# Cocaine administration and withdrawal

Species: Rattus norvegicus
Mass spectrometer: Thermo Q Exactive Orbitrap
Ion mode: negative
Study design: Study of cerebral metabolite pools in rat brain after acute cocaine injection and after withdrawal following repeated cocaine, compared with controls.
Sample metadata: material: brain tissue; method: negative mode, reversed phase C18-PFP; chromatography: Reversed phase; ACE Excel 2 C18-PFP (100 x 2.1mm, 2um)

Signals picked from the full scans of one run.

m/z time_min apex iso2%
911.3 5.82 2.1e4 -
291.3 5.82 2.1e4 -
370.9 5.82 1.7e4 -
349.8 5.82 1.5e4 -
730.1 5.82 1.4e4 -
974.1 5.82 1.0e4 -
990.2 5.82 9.2e3 -
906.3 5.82 9.1e3 -
985.1 5.82 9.0e3 -
273.2 5.82 7.9e3 -
600.5 5.82 6.7e3 -
379.4 5.82 6.2e3 -
491.5 5.82 5.5e3 -
487.5 5.82 5.5e3 -
505.4 5.82 5.3e3 -
894.2 5.82 2.0e4 -
443.4 5.82 1.2e4 -
459.0 5.82 9.3e3 -
562.6 5.82 8.9e3 -
787.8 5.82 7.5e3 -
986.9 5.82 6.7e3 -
555.8 5.82 6.0e3 -
947.6 5.82 5.7e3 -
701.0 5.82 5.3e3 -
955.9 5.83 2.3e4 -
904.5 5.83 1.9e4 -
930.6 5.83 1.8e4 -
915.4 5.83 1.7e4 -
692.0 5.83 1.4e4 -
783.2 5.83 6.0e3 -
999.7 5.83 5.8e3 -
187.1 5.83 5.6e3 -
910.2 5.84 3.4e4 -
718.6 5.84 2.5e4 -
943.9 5.84 1.8e4 -
954.0 5.84 1.7e4 -
939.0 5.84 1.3e4 -
882.6 5.84 1.0e4 -
920.4 5.84 9.5e3 -
922.3 5.84 7.7e3 -
